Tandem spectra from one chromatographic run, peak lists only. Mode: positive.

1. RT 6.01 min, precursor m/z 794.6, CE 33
335.4 <4> 595.5 <5> 596.6 <14> 613.7 <29> 614.7 <100> 758.6 <6>

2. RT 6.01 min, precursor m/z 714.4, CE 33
516.7 <3> 534.6 <20> 696.6 <100>

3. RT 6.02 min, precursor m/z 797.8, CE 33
519.6 <100> 520.6 <18>

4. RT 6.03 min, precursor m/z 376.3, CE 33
359.2 <100>

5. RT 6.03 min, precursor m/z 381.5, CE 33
123.2 <81> 313.2 <100> 363.4 <73>

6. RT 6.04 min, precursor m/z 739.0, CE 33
320.4 <4> 321.4 <4> 449.4 <3> 450.5 <5> 464.8 <3> 482.5 <72> 483.5 <100> 484.5 <22> 485.6 <4> 492.5 <7> 493.5 <10> 510.6 <6> 511.6 <11> 553.7 <4> 557.0 <7> 557.7 <34> 558.8 <6> 574.7 <9> 575.7 <35> 576.6 <9> 617.6 <3> 719.7 <53> 720.8 <10>

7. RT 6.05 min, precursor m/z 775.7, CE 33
497.6 <42> 498.6 <9> 519.5 <100> 520.5 <24>

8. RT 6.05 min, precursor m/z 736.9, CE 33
320.4 <4> 449.6 <7> 464.6 <3> 482.5 <100> 483.4 <23> 492.5 <9> 510.5 <13> 511.6 <4> 556.7 <27> 557.8 <8> 574.6 <25> 575.7 <9> 718.6 <30> 719.7 <9>

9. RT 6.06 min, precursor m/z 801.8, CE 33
519.4 <5> 521.4 <100> 522.4 <24> 523.4 <3>

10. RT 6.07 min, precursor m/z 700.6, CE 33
357.3 <22> 375.4 <3> 429.4 <31> 430.5 <8> 681.4 <8> 682.9 <29> 683.5 <100>

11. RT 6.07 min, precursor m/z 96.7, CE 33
95.9 <100> 96.9 <24>

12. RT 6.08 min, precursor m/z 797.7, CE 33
337.4 <4> 519.5 <100> 520.5 <23> 599.6 <17> 617.7 <72> 618.8 <5> 761.4 <5>

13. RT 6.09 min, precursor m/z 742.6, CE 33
213.1 <4> 441.4 <16> 469.6 <100> 551.7 <27> 707.7 <55>

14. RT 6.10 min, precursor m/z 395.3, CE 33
153.0 <100> 264.4 <8> 265.0 <23>

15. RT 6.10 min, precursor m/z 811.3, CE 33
417.4 <100>

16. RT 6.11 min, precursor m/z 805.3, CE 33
519.5 <33> 520.5 <99> 521.5 <100> 522.5 <17> 523.6 <34> 524.6 <46> 525.6 <57> 526.7 <6> 549.4 <3> 736.8 <29> 758.6 <6>

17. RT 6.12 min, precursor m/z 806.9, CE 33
332.4 <8> 437.3 <10> 477.1 <8> 496.4 <16> 497.5 <38> 507.5 <9> 520.3 <13> 521.4 <49> 522.5 <37> 523.6 <100> 524.4 <22> 525.6 <21> 526.5 <29> 527.3 <8> 535.4 <8> 537.5 <17> 549.5 <45> 550.4 <19> 551.7 <12> 577.6 <8> 616.7 <9> 661.0 <19> 661.7 <25> 682.8 <13> 737.9 <50> 739.0 <12> 739.9 <11> 749.5 <9> 759.7 <24> 760.8 <30> 768.7 <13> 770.8 <12> 774.0 <23> 774.8 <8> 787.9 <14> 789.7 <16>

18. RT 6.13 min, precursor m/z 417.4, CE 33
157.0 <4> 175.0 <6> 219.0 <7> 262.5 <5> 304.3 <11> 305.2 <100> 306.4 <30> 325.4 <8> 371.9 <3> 381.9 <8> 383.9 <4> 386.6 <9> 399.3 <4> 400.3 <4>

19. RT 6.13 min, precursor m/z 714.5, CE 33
441.6 <4> 534.5 <17> 551.6 <3> 696.5 <100>

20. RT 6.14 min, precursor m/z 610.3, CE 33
221.1 <4> 267.1 <13> 281.2 <7> 285.1 <8> 298.8 <3> 313.3 <35> 337.4 <22> 355.1 <100> 356.2 <6> 371.1 <5> 575.7 <25> 577.1 <4> 593.7 <6>

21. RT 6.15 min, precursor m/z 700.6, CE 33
357.3 <4> 429.5 <9> 681.4 <4> 682.8 <29> 683.5 <100>

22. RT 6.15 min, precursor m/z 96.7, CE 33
95.8 <100> 97.0 <37>

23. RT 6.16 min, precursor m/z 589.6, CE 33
306.3 <3> 421.4 <15> 422.4 <4> 477.5 <49> 478.4 <15> 485.5 <3> 513.3 <6> 529.4 <100> 530.4 <48> 531.4 <7> 533.5 <51> 534.5 <17>

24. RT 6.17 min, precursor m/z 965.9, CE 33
519.5 <7> 525.5 <3> 681.6 <100> 682.6 <25> 687.6 <40> 688.7 <12> 803.8 <8> 804.8 <3>

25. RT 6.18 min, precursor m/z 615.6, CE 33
303.3 <21> 313.3 <48> 314.2 <8> 335.4 <16> 337.4 <28> 338.4 <5> 341.5 <18> 355.2 <3> 356.5 <3> 357.3 <14> 358.2 <6> 359.2 <100> 360.4 <22> 361.9 <3> 579.7 <30> 580.8 <14> 596.8 <14> 597.7 <7>

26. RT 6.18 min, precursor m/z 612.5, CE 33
263.3 <7> 264.2 <6> 313.3 <97> 314.4 <96> 331.2 <4> 332.3 <4> 337.3 <54> 338.3 <64> 355.2 <11> 356.3 <14> 357.3 <6> 575.9 <18> 576.7 <100> 577.6 <6> 594.0 <12> 594.7 <26>

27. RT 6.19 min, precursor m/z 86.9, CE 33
86.0 <6> 86.9 <100>

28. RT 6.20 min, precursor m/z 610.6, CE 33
263.3 <6> 313.4 <100> 331.3 <3> 337.3 <59> 355.3 <5> 575.6 <67> 593.5 <19>

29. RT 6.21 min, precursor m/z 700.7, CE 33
357.3 <4> 429.4 <7> 681.5 <6> 683.4 <100>

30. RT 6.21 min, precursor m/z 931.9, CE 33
491.5 <4> 653.5 <100> 654.5 <25> 681.6 <44> 682.7 <12> 769.7 <5>

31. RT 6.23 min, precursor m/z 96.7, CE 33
79.0 <1> 96.8 <100>

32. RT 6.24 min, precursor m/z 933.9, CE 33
492.6 <3> 653.5 <69> 654.5 <100> 655.5 <26> 656.6 <4> 681.7 <23> 682.6 <50> 683.6 <10> 770.8 <5>

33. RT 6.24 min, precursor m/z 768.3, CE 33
309.2 <5> 311.2 <5> 335.5 <6> 337.5 <4> 405.2 <4> 435.3 <5> 445.6 <11> 463.5 <54> 467.6 <8> 469.5 <100> 471.6 <4> 489.5 <18> 490.6 <7> 491.5 <32> 493.5 <7> 495.4 <41> 496.3 <4> 505.6 <4> 507.5 <7> 509.6 <7> 510.7 <10> 519.5 <20> 521.6 <17> 523.6 <8> 571.6 <21> 577.7 <30> 587.8 <4> 589.6 <84> 603.8 <4> 731.6 <15> 732.4 <4> 733.7 <76> 748.8 <13> 749.6 <7> 750.6 <11> 751.4 <12>

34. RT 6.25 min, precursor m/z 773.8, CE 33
493.4 <100> 494.4 <21> 495.4 <62> 496.4 <14> 519.5 <68> 520.5 <17> 521.5 <36> 522.6 <9>

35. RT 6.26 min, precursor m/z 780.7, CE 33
262.3 <9> 420.7 <12> 481.6 <100> 497.8 <8> 500.7 <33> 501.6 <22> 502.6 <38> 506.7 <11> 507.5 <11> 518.5 <27> 520.3 <42> 521.8 <12> 524.0 <23> 534.8 <10> 535.8 <36> 537.9 <14> 550.3 <18> 564.5 <13> 575.8 <27> 591.7 <19> 597.6 <35> 601.0 <9> 623.4 <19> 637.9 <9> 642.2 <15> 682.9 <12> 721.8 <22> 743.7 <70> 745.1 <16> 746.0 <20> 747.5 <12> 754.0 <10> 761.0 <28> 761.9 <17> 763.1 <18> 764.0 <20>

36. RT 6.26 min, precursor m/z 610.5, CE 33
263.3 <10> 267.1 <4> 313.4 <100> 331.3 <3> 337.4 <56> 355.2 <21> 356.3 <3> 575.6 <72> 593.5 <22>

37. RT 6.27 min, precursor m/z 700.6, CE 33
357.3 <48> 358.4 <5> 375.2 <7> 411.4 <3> 429.4 <77> 430.6 <10> 518.5 <4> 519.6 <12> 537.3 <12> 681.0 <10> 681.6 <100> 682.9 <31> 683.6 <96>

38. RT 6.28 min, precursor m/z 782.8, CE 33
320.4 <10> 380.3 <6> 474.4 <10> 481.0 <19> 481.9 <13> 500.7 <100> 501.7 <56> 502.4 <93> 503.4 <42> 504.5 <21> 505.6 <6> 509.6 <18> 510.9 <6> 514.7 <9> 518.6 <53> 519.8 <46> 520.7 <85> 521.6 <18> 524.9 <6> 535.7 <13> 536.9 <10> 597.6 <44> 598.6 <10> 600.0 <15> 605.0 <11> 611.8 <12> 637.2 <11> 669.3 <11> 670.4 <10> 697.0 <15> 721.4 <6> 734.8 <9> 735.6 <12> 746.8 <18> 763.8 <12> 764.7 <14>

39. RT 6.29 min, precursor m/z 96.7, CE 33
95.9 <100> 96.9 <44>

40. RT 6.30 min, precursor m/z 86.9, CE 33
85.9 <3> 86.9 <100>

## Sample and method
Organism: Nicotiana tabacum
Strain: White Burley
Material: leaf
Method: LC-MS positive ion mode, Thermo LTQ
Project: M-CMV infected Nicotiana tabacum
Repository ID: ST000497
